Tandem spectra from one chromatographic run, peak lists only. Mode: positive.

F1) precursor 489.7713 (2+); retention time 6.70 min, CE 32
++++ [> 70 %]: 445.2894
+++ [30–70 %]: 201.1239
++ [10–30 %]: 84.0446; 86.0963; 110.0716; 129.1029; 202.1302; 329.2051; 446.2970
+ [≤ 10 %]: 84.0807; 101.0711; 136.0766; 328.2001; 330.2142

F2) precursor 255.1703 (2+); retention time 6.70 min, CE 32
++++ [> 70 %]: 237.1601
+++ [30–70 %]: 215.1644; 240.9352; 246.1648
++ [10–30 %]: 81.0696; 84.9594; 114.1027; 168.1267; 224.1704; 225.0430; 227.0210; 237.0775; 237.6598; 241.0353

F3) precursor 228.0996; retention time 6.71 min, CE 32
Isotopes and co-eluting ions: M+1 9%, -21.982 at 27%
++++ [> 70 %]: 228.0995
+ [≤ 10 %]: 57.0209; 57.0277; 159.0407; 168.9249; 183.9128; 185.9283; 186.9352; 201.9228; 203.9386; 213.9593

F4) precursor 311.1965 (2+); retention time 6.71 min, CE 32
++++ [> 70 %]: 288.1940; 311.1971
+++ [30–70 %]: 256.1859; 265.1912
++ [10–30 %]: 110.0715; 256.6858; 265.6927; 279.1885; 279.6877; 288.6954; 302.1916
+ [≤ 10 %]: 219.1489; 247.1799; 302.6936

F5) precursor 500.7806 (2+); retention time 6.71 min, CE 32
++++ [> 70 %]: 110.0717; 201.1233
+++ [30–70 %]: 84.0445; 84.0810; 86.0965; 129.1021; 590.9990; 591.3254
++ [10–30 %]: 70.0653; 87.0559; 88.0398; 460.2827; 585.3164; 591.6701

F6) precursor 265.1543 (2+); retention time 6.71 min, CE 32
++++ [> 70 %]: 110.0713; 156.0768; 213.0988
+++ [30–70 %]: 202.9855; 220.9973
++ [10–30 %]: 84.9611; 119.0872; 170.9981; 195.0871; 201.1267; 216.1191; 232.9987; 251.0087; 299.1979

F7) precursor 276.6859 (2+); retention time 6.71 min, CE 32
++++ [> 70 %]: 84.0807; 208.8843; 218.8698; 235.1679; 235.6726; 243.0748; 249.0997; 258.6739; 267.6802
+++ [30–70 %]: 95.0862; 191.0590; 244.6789; 259.1322; 262.9845

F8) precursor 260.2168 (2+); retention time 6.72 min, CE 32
++++ [> 70 %]: 85.0285
++ [10–30 %]: 201.1124
+ [≤ 10 %]: 60.0811; 99.0803; 144.1013

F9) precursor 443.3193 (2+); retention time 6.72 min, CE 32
++++ [> 70 %]: 112.1121; 535.4202
+++ [30–70 %]: 81.0696; 84.0807; 110.0715; 129.1389; 268.2146; 297.1841; 315.1953; 419.3425; 434.3050; 517.4105
++ [10–30 %]: 72.0811; 99.0801

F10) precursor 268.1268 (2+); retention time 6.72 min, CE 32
++++ [> 70 %]: 136.0760
+++ [30–70 %]: 81.0699; 84.0807; 90.0552; 102.0806; 131.0886; 222.1116; 235.6687; 253.8773; 258.6758
++ [10–30 %]: 370.3425

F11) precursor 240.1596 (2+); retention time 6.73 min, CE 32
++++ [> 70 %]: 222.1488
+++ [30–70 %]: 84.0810; 181.9175; 200.1541
++ [10–30 %]: 81.0700; 144.1096; 166.1054; 199.1465; 200.6558; 222.6519; 226.0470; 227.0261; 231.1537; 242.0384

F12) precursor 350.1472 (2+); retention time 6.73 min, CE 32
++++ [> 70 %]: 328.1343
+++ [30–70 %]: 292.6158
++ [10–30 %]: 72.0812; 328.6366; 350.1503
+ [≤ 10 %]: 74.0601; 250.1569; 291.1156; 293.1137; 299.6225; 308.0535; 332.2166; 584.2269; 670.9424

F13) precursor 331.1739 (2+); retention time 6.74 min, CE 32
++++ [> 70 %]: 72.0809
+++ [30–70 %]: 90.0552; 203.1024; 231.0981; 360.1417
++ [10–30 %]: 60.4156; 86.0963; 87.4093; 100.9382; 110.0707; 226.7294; 259.1592

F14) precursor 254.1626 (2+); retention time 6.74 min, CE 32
++++ [> 70 %]: 236.1527; 245.1588
+++ [30–70 %]: 81.0697; 99.0811; 114.1037; 214.1560
++ [10–30 %]: 167.1180; 187.1152; 214.6603; 223.1620; 236.6548; 245.6602; 288.1967; 347.2427

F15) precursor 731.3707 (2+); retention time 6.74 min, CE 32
++++ [> 70 %]: 731.3729
+++ [30–70 %]: 120.0809; 129.1023; 709.8685
++ [10–30 %]: 110.0716; 167.0825; 253.1181; 296.1231; 314.1337; 566.2478; 679.3388; 710.3681; 722.8644; 896.4852

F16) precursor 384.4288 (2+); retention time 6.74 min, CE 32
++++ [> 70 %]: 368.4153
+++ [30–70 %]: 202.8730; 294.9565; 368.9145
++ [10–30 %]: 72.9370; 84.0449; 190.8761; 203.8780; 208.8840; 218.8645; 220.8845; 304.9460; 322.9532; 467.9134

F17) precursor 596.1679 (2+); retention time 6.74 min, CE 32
++++ [> 70 %]: 136.0758; 596.1639
+++ [30–70 %]: 84.0446; 86.0966; 110.0714
++ [10–30 %]: 84.0810; 101.0713; 102.0548; 129.1022; 147.0761; 320.1227; 1169.3599; 1170.3285
+ [≤ 10 %]: 130.0495

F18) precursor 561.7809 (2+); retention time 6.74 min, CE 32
++++ [> 70 %]: 110.0713
+++ [30–70 %]: 84.0444; 86.0965; 136.0757; 212.1392; 561.7809
++ [10–30 %]: 84.0808; 120.0810; 129.1028; 156.0765; 240.1341; 301.1300; 557.4944; 883.4075

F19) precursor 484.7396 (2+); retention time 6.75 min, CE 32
++++ [> 70 %]: 70.0652
+++ [30–70 %]: 72.0809; 84.0442; 84.0809; 86.0966; 110.0712; 129.1021; 187.1454
++ [10–30 %]: 101.0710; 104.0525; 133.0609; 183.1139; 201.1252; 296.1974

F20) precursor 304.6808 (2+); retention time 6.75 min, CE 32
++++ [> 70 %]: 130.0508; 218.8681
+++ [30–70 %]: 81.0699; 84.0446; 84.0807; 99.0803; 202.8746; 220.8850; 259.1444
++ [10–30 %]: 85.0290; 108.9594; 162.0891; 203.8854; 234.9004

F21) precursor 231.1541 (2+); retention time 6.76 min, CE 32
++++ [> 70 %]: 217.0333; 222.1491
+++ [30–70 %]: 81.0699; 84.0811; 84.9598; 144.1101; 170.9153; 183.9126; 198.9861; 199.0234; 200.1554; 203.0177; 222.6494
++ [10–30 %]: 166.1049

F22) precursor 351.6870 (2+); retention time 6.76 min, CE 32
++++ [> 70 %]: 72.0811; 133.0611
+++ [30–70 %]: 86.0968; 259.0925
++ [10–30 %]: 87.0553; 88.0395; 215.1026; 218.8711; 231.0974; 319.1468; 333.0991; 354.1687; 372.1759; 471.2522

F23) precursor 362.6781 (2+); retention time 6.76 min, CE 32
++++ [> 70 %]: 120.0810; 249.1236
++ [10–30 %]: 86.0967; 130.0501; 243.1337; 250.1278
+ [≤ 10 %]: 72.0808; 84.0443; 121.0854; 133.0610; 254.1107; 259.1559; 287.1503; 353.1890

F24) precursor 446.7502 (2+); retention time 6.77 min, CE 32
++++ [> 70 %]: 70.0653; 243.6395; 292.1649
+++ [30–70 %]: 181.1152; 213.1244; 330.2191; 389.2195
++ [10–30 %]: 195.1131; 244.1401; 292.6661; 310.1755; 340.6902; 486.2706
+ [≤ 10 %]: 390.2191

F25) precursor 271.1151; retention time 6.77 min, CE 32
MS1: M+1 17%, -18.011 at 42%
++++ [> 70 %]: 197.0785; 271.1120
+++ [30–70 %]: 84.9600; 256.9089; 257.9035
++ [10–30 %]: 84.0815; 90.0291; 123.0425; 200.9176; 228.9126

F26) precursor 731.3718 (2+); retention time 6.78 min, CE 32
++++ [> 70 %]: 110.0719; 731.3621
+++ [30–70 %]: 119.0820; 120.0823; 129.1019; 136.0766; 980.9977
++ [10–30 %]: 101.0711; 215.7995; 223.1084; 230.1138; 245.0760; 725.3441; 980.5353

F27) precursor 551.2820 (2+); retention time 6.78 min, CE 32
++++ [> 70 %]: 110.0714
+++ [30–70 %]: 136.0756; 301.1296
++ [10–30 %]: 84.0445; 86.0965; 165.0547; 166.0611; 182.0817; 201.1232; 228.1124; 284.1036; 511.2408; 547.7524; 635.6348

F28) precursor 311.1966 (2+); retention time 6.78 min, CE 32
++++ [> 70 %]: 288.1927
+++ [30–70 %]: 70.0656; 190.8732; 208.8849; 218.8707; 265.1924; 279.1858; 288.6931; 296.9161
++ [10–30 %]: 67.7601; 108.1236; 148.5457; 245.3360; 252.5083

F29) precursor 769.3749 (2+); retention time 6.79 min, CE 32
++++ [> 70 %]: 769.3763
++ [10–30 %]: 129.1024; 235.1186; 623.3282; 657.3155
+ [≤ 10 %]: 110.0713; 157.0975; 185.0925; 204.1343; 224.1019; 389.2136; 526.2673; 657.8176; 985.4752

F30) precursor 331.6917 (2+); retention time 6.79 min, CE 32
++++ [> 70 %]: 72.0809
+++ [30–70 %]: 85.0287; 110.0713; 213.0985; 273.1346; 312.1656; 315.1952; 322.6889
++ [10–30 %]: 171.1014; 189.1142; 296.9554; 308.6882; 313.6833; 424.2592

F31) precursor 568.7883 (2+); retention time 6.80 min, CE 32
++++ [> 70 %]: 110.0713
+++ [30–70 %]: 84.0444; 84.0806; 86.0965; 120.0807; 129.1024; 156.0778; 212.1393; 568.7834
++ [10–30 %]: 136.0759; 201.1235; 240.1346; 798.3614; 897.4273

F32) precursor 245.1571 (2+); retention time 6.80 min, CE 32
++++ [> 70 %]: 70.0652; 120.0806; 183.9123; 236.1518
+++ [30–70 %]: 113.0341; 213.9586; 214.1576; 217.9535; 218.8686; 220.8848
++ [10–30 %]: 158.1130; 199.9424; 217.1351; 236.6509

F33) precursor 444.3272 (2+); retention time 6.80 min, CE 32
++++ [> 70 %]: 110.0716; 112.1130
+++ [30–70 %]: 70.0654; 81.0694; 84.0809; 315.1940; 400.2556; 434.8141; 537.4404
++ [10–30 %]: 129.1032; 129.1386; 269.2285; 297.1909; 847.5555

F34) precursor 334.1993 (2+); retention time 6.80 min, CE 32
++++ [> 70 %]: 316.1989
+++ [30–70 %]: 70.9649; 75.7047; 110.0719; 122.4544; 480.3820

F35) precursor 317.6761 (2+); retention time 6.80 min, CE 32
++++ [> 70 %]: 110.0713; 249.0982; 267.1072
+++ [30–70 %]: 156.0766; 221.1049; 290.6624; 291.1591; 295.1820; 297.1823; 299.1972; 299.6636; 315.1960
++ [10–30 %]: 84.0446; 176.0807

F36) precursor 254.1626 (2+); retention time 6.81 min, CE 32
++++ [> 70 %]: 236.1520
+++ [30–70 %]: 81.0699; 114.1029; 214.1571; 223.1622; 245.1575
++ [10–30 %]: 99.0809; 158.1140; 167.1176; 236.6548; 245.6579; 288.1947
+ [≤ 10 %]: 180.1073; 187.1170

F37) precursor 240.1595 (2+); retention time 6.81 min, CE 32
++++ [> 70 %]: 222.1502
+++ [30–70 %]: 81.0695; 84.0808; 181.9169; 199.1468; 200.1531; 226.0462; 242.0371
++ [10–30 %]: 144.1111; 148.0365; 199.6459; 227.0234; 229.0045; 231.1595

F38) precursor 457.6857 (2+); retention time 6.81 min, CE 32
++++ [> 70 %]: 201.1235
+++ [30–70 %]: 110.0714
++ [10–30 %]: 86.0964; 88.0394; 156.1017; 253.0933; 686.2528
+ [≤ 10 %]: 141.1025; 183.1136; 202.1261; 229.1182; 349.1237; 482.1613; 687.2609

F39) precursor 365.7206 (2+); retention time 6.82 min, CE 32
++++ [> 70 %]: 129.1023
+++ [30–70 %]: 86.0965; 197.1285
++ [10–30 %]: 72.0810; 84.0445; 84.0808; 129.0689; 148.0606; 215.1398; 242.1866; 247.1284; 375.2246; 488.3088
+ [≤ 10 %]: 102.0554

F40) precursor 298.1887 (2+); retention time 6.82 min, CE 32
++++ [> 70 %]: 300.0624
++ [10–30 %]: 87.0553; 227.6559; 282.0532; 284.0316; 301.0592
+ [≤ 10 %]: 81.0700; 99.0804; 219.1441; 228.1582; 241.6556; 281.0531; 283.0368; 481.3235

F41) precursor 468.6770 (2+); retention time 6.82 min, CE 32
++++ [> 70 %]: 468.6763
+++ [30–70 %]: 110.0714; 159.0921; 201.1238
++ [10–30 %]: 86.0967; 188.0700; 205.0986; 208.8848; 253.0948; 280.9408; 459.6702; 480.1714; 708.2255
+ [≤ 10 %]: 617.2369

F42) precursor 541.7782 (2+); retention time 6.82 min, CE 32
++++ [> 70 %]: 110.0715; 227.1382; 519.7857
+++ [30–70 %]: 86.0964; 129.1022; 520.2811
++ [10–30 %]: 84.0447; 84.0813; 112.1119; 114.0548; 255.1349; 266.1612; 349.2079; 369.1752

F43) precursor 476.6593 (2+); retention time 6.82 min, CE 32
++++ [> 70 %]: 159.0920
+++ [30–70 %]: 110.0718; 467.6509; 476.6577
++ [10–30 %]: 86.0965; 130.0654; 132.0806; 188.0714; 201.1228; 329.6144; 374.6149; 419.1456; 424.1508; 468.1566

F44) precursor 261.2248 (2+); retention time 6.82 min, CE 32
++++ [> 70 %]: 86.0964; 120.0808
+++ [30–70 %]: 85.0281; 112.1126; 202.6684; 203.1058; 252.7113
++ [10–30 %]: 58.0656; 86.0321; 143.0866; 183.1194; 202.1625; 233.1665; 243.1400

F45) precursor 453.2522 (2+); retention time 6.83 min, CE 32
++++ [> 70 %]: 110.0714
+++ [30–70 %]: 84.0809; 129.1022; 136.0761; 444.2558; 453.2471
++ [10–30 %]: 70.0650; 84.0443; 86.0965; 88.0394; 166.4984; 426.2857; 444.7458; 540.8495

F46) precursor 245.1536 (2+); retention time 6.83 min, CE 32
++++ [> 70 %]: 245.1545
++ [10–30 %]: 147.0808; 185.1322; 187.1119; 227.1437
+ [≤ 10 %]: 129.0701; 131.0857; 143.0856; 145.1018; 157.1007; 169.1011; 183.1172; 199.1493; 209.1321

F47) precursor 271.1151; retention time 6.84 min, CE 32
++++ [> 70 %]: 256.9069; 271.1130
+++ [30–70 %]: 86.0966; 156.1018; 187.0724; 197.0779; 200.9179
++ [10–30 %]: 74.0883; 84.9594; 123.0413; 182.9124

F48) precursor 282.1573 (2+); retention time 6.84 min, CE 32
++++ [> 70 %]: 110.0714; 156.0770; 213.0975
+++ [30–70 %]: 195.0868; 246.1585; 264.1566; 297.1851; 300.0630; 315.1954
++ [10–30 %]: 122.0716; 167.0929; 178.0618; 253.8799; 272.6186

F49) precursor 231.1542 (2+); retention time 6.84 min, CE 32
++++ [> 70 %]: 199.1462
++ [10–30 %]: 84.0808; 150.1102; 164.1067; 199.6481; 208.1514; 217.0327
+ [≤ 10 %]: 84.9596; 143.1018; 183.9123; 199.0225; 203.0161; 222.1490; 343.2389

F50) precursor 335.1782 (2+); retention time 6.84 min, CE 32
++++ [> 70 %]: 136.0759; 156.0769
+++ [30–70 %]: 110.0715; 317.1650; 319.1406
++ [10–30 %]: 91.0544; 119.0495; 147.0442; 261.0607; 297.1858; 301.1277; 315.1952; 470.2607; 488.2801

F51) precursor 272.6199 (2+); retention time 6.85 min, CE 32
++++ [> 70 %]: 110.0714; 156.0768; 272.6205
+++ [30–70 %]: 85.0285; 195.0868; 213.0976; 258.9010; 297.1846
++ [10–30 %]: 81.0701; 167.0934; 202.9128; 263.6169; 264.1502; 315.1950

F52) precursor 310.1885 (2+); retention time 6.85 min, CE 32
++++ [> 70 %]: 287.1859; 310.1889
+++ [30–70 %]: 278.1804
++ [10–30 %]: 110.0715; 255.1780; 255.6758; 264.1831; 278.6800; 287.6871; 301.1833
+ [≤ 10 %]: 227.1459; 246.1726; 264.6829; 269.1757

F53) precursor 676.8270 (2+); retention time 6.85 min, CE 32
++++ [> 70 %]: 110.0715; 416.2625
+++ [30–70 %]: 161.0926; 171.0768; 189.0861; 582.7874; 876.4550; 933.4800
++ [10–30 %]: 116.0697; 129.1024; 147.0755; 201.1235; 632.3373; 1077.5376

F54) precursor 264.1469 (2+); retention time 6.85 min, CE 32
++++ [> 70 %]: 246.1570
+++ [30–70 %]: 186.1362; 206.1269; 228.1463
++ [10–30 %]: 110.0715; 116.0707; 145.1019; 146.1043; 148.0835; 156.0783; 188.1163; 204.1484; 210.1377; 213.0992

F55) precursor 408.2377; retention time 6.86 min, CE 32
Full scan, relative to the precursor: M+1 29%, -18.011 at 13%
++++ [> 70 %]: 408.2368
++ [10–30 %]: 138.0923; 390.2271
+ [≤ 10 %]: 70.0654; 86.0980; 110.0708; 138.0696; 381.0847; 388.7839

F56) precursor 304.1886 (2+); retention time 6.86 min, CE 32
++++ [> 70 %]: 280.6800
+++ [30–70 %]: 248.6712; 271.6747; 281.1833; 304.1856
++ [10–30 %]: 110.0717; 239.6662; 249.1756; 257.6774; 272.1766; 294.6774
+ [≤ 10 %]: 249.6742; 272.6757; 281.6844

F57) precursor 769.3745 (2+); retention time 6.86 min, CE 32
++++ [> 70 %]: 110.0714
+++ [30–70 %]: 681.3250; 681.6582
++ [10–30 %]: 136.0753; 209.1398; 237.1261; 402.1778; 681.9907; 952.9531; 953.4539
+ [≤ 10 %]: 164.1183; 253.0928; 674.8231; 903.4196

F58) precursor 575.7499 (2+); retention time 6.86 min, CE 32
++++ [> 70 %]: 110.0714
+++ [30–70 %]: 575.7505
++ [10–30 %]: 164.1184; 209.1396; 237.1345; 473.7052
+ [≤ 10 %]: 86.0965; 138.0663; 188.0703; 201.1230; 253.0929; 474.2061; 694.3146; 914.3649

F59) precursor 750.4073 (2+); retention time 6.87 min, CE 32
++++ [> 70 %]: 129.1024; 185.1651; 588.3105
+++ [30–70 %]: 130.0501; 147.0767; 213.1594; 226.1188; 243.1425; 257.1214; 341.2183; 403.2292; 517.2729; 571.2938; 687.3768

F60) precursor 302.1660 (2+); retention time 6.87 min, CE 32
++++ [> 70 %]: 270.1580
+++ [30–70 %]: 130.0653; 159.0917; 188.0704; 268.1406; 270.6598
++ [10–30 %]: 86.0964; 99.0804; 146.0600; 205.0970; 269.1265; 284.1566; 286.1520; 381.2246

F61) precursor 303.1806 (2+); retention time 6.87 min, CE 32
++++ [> 70 %]: 280.1780; 303.1817
+++ [30–70 %]: 248.1704; 271.1725
++ [10–30 %]: 110.0714; 248.6700; 257.1757; 270.6590; 271.6713; 280.6796; 294.1756
+ [≤ 10 %]: 159.0919; 188.0700; 239.1640

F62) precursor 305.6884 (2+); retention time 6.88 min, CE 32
++++ [> 70 %]: 84.0809; 296.6813
+++ [30–70 %]: 81.0702; 84.0446; 130.0495; 170.0618; 202.8726; 218.8691; 220.8839; 287.6795; 297.1878; 297.6552
++ [10–30 %]: 110.0723; 417.3066

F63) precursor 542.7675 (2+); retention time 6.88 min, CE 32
++++ [> 70 %]: 84.0444; 86.0965; 110.0714
+++ [30–70 %]: 84.0807; 129.1023; 130.0502; 147.0764; 325.1503; 532.2723; 661.3113
++ [10–30 %]: 201.1255; 297.1545; 469.2544; 760.3697

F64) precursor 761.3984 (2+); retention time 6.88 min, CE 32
++++ [> 70 %]: 761.3946
++ [10–30 %]: 110.0721; 129.1018
+ [≤ 10 %]: 120.0800; 126.0551; 138.0554; 144.0672; 185.1629; 201.1223; 274.0886; 637.8174; 716.6047; 753.3583; 1181.5699

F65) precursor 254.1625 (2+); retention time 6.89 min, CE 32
++++ [> 70 %]: 81.0700; 114.1029; 236.1517
+++ [30–70 %]: 99.0801; 214.1574; 245.1566; 288.1989
++ [10–30 %]: 158.1125; 167.1165; 187.1174; 223.1620; 236.6538; 240.9347; 347.2439

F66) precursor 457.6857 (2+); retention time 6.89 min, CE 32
++++ [> 70 %]: 201.1239
+++ [30–70 %]: 110.0712
++ [10–30 %]: 70.0650; 84.0450; 86.0965; 88.0396; 129.1049; 229.1212; 253.0937; 686.2598
+ [≤ 10 %]: 138.8153; 141.1015; 144.0984; 482.1641

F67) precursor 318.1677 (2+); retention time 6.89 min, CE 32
++++ [> 70 %]: 110.0714; 156.0774
+++ [30–70 %]: 249.0984; 267.1085; 297.1870; 315.1947
++ [10–30 %]: 84.0445; 85.0285; 130.0496; 176.0805; 221.1038; 241.1429; 300.1565; 333.2043

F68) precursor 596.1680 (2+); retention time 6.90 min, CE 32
++++ [> 70 %]: 110.0716; 552.3099; 596.1647
+++ [30–70 %]: 84.0444; 86.0965; 129.1024; 136.0761
++ [10–30 %]: 84.0808; 101.0709; 120.0810; 147.0756; 534.2961; 1169.3553; 1170.3319

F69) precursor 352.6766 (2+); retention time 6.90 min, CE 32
++++ [> 70 %]: 86.0960
+++ [30–70 %]: 84.0808; 106.0499; 110.0710; 176.0682; 284.1349; 335.1088; 371.1273
++ [10–30 %]: 72.3143; 84.0445; 296.0896; 317.0997; 355.1271; 580.6689

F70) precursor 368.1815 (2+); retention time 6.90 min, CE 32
++++ [> 70 %]: 110.0720; 156.0770; 315.1958; 361.4075
+++ [30–70 %]: 57.6592; 72.2673; 87.0557; 88.0387; 203.0448; 229.8254; 280.9512; 297.1822; 309.0873; 327.1375

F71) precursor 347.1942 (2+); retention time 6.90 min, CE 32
++++ [> 70 %]: 114.1027
+++ [30–70 %]: 84.0445; 110.0715; 288.1976
++ [10–30 %]: 72.1279; 79.4184; 149.2698; 292.1692

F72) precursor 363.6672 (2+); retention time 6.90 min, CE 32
++++ [> 70 %]: 84.0812; 86.0964; 302.8141
+++ [30–70 %]: 110.0724; 129.1045; 171.8027; 195.0885; 234.1507; 319.2385

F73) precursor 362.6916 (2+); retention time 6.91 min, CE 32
++++ [> 70 %]: 84.0447; 84.0811; 188.3840; 329.7040; 335.2252; 395.7510
+++ [30–70 %]: 66.8002

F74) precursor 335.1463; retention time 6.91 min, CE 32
++++ [> 70 %]: 261.0610
+++ [30–70 %]: 159.0495; 299.2027; 317.2105
++ [10–30 %]: 72.9271; 110.0713; 144.0363; 205.1225; 219.0167; 261.8324; 279.0727

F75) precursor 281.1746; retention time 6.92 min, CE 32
++++ [> 70 %]: 208.8833; 245.1534; 265.0183; 267.0007
+++ [30–70 %]: 73.0469; 100.9405; 107.0853; 190.8735; 236.8759; 238.9475; 248.9715; 254.8897; 263.1632; 266.9348

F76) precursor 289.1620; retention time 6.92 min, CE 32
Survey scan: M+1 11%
++++ [> 70 %]: 289.1627
+ [≤ 10 %]: 81.0700; 84.0806; 99.0803; 134.0452; 242.9276

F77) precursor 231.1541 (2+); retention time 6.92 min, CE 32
++++ [> 70 %]: 199.1465
++ [10–30 %]: 84.0808; 150.1102; 164.1077; 199.0232; 199.6482; 208.1529; 214.1698; 217.0349
+ [≤ 10 %]: 143.1027; 178.1236; 183.9126; 222.1493; 343.2407

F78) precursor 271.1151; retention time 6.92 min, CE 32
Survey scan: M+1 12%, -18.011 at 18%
++++ [> 70 %]: 197.0799; 271.1122
+++ [30–70 %]: 256.9076
++ [10–30 %]: 84.9600; 85.0288; 97.0995; 123.0424; 125.0219; 137.0576; 200.9182; 215.7773; 228.9128; 257.9040; 262.8537

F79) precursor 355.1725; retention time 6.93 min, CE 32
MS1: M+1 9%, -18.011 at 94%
++++ [> 70 %]: 355.1732
+ [≤ 10 %]: 58.8930; 74.0590; 120.0792; 337.1430

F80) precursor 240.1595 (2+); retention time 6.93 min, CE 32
++++ [> 70 %]: 181.9160; 199.1458; 226.0474
+++ [30–70 %]: 81.0696; 84.0807; 99.0801; 164.1072; 208.1520; 217.0559; 222.1476; 222.6468; 227.0230; 242.0369; 363.2311

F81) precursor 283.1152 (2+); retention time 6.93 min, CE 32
++++ [> 70 %]: 283.1152; 285.0101; 301.0574
+++ [30–70 %]: 72.0808; 209.0775
++ [10–30 %]: 64.1606; 82.8210; 89.9503; 268.9235; 268.9849; 300.9890

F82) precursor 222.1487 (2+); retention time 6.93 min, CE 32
++++ [> 70 %]: 225.0430
++ [10–30 %]: 227.0227
+ [≤ 10 %]: 199.1472; 207.0320; 209.0116

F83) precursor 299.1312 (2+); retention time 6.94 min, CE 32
++++ [> 70 %]: 72.0809; 299.1310
++ [10–30 %]: 226.5945; 369.1444; 498.1875
+ [≤ 10 %]: 55.0545; 84.0445; 154.0576; 176.5686; 227.0959; 240.5916; 249.5980; 351.1337; 499.1903

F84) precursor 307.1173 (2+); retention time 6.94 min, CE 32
++++ [> 70 %]: 72.0809
+++ [30–70 %]: 367.1068
++ [10–30 %]: 84.0445; 102.0552; 118.0865; 171.0484; 234.5803; 307.1182; 339.1106; 385.1167; 496.1490
+ [≤ 10 %]: 55.0547; 255.1129; 322.0845

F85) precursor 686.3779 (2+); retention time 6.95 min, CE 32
++++ [> 70 %]: 129.1023; 185.1649
+++ [30–70 %]: 101.0710; 147.0764; 213.1598; 226.1180; 275.1709; 389.2131; 460.2517; 559.3198; 571.2987; 1031.5367
++ [10–30 %]: 130.0502; 341.2202

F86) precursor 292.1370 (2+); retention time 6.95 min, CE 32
++++ [> 70 %]: 72.0808
++ [10–30 %]: 118.0862; 197.5925; 219.6010; 269.1335; 438.1931; 466.1854; 484.1724
+ [≤ 10 %]: 55.0546; 84.0440; 184.5847; 205.6041; 233.5845; 440.1815

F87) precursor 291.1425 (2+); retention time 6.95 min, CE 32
++++ [> 70 %]: 72.0809; 291.1404
+++ [30–70 %]: 218.6066
++ [10–30 %]: 84.0445; 118.0867; 155.0742; 168.5804; 197.5931; 204.6083; 218.8684; 219.1059; 268.1403; 309.1444; 464.2001

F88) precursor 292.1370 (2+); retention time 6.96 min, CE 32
++++ [> 70 %]: 72.0809
+++ [30–70 %]: 197.5916
++ [10–30 %]: 118.0868; 184.5836; 206.5976; 219.6012; 269.1358; 438.1937; 466.1855; 484.1721
+ [≤ 10 %]: 55.0546; 205.6029; 233.5859; 440.1809

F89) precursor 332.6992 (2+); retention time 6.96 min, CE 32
++++ [> 70 %]: 72.0808
+++ [30–70 %]: 110.0712
++ [10–30 %]: 169.0977; 187.1096; 190.1235; 213.0995; 215.1030; 233.1136; 305.6860; 309.6935; 312.1704; 314.6938; 315.1964; 547.3115

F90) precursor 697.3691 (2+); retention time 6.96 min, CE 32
++++ [> 70 %]: 697.3694
+++ [30–70 %]: 110.0713
++ [10–30 %]: 101.0708; 129.1022; 130.0503; 136.0754; 147.0770; 185.1656; 223.1088; 251.1028; 681.3289; 685.5852; 685.8401; 692.3474

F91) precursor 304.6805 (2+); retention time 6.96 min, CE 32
++++ [> 70 %]: 84.0443
+++ [30–70 %]: 130.0499; 264.1604; 287.1614; 479.3112
++ [10–30 %]: 72.0808; 85.0286; 202.8739; 218.8683; 255.1542; 295.6758; 434.2885; 461.3004; 480.3106

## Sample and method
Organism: Homo sapiens
Acquired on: Thermo Q Exactive HF-X Orbitrap
Study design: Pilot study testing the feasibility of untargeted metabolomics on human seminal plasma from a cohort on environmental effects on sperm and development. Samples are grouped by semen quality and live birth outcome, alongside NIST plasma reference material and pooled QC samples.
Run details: birth outcome: Not-live birth; material: seminal plasma; clinical group: normal semen quality; seminal quality: NSQ
Title: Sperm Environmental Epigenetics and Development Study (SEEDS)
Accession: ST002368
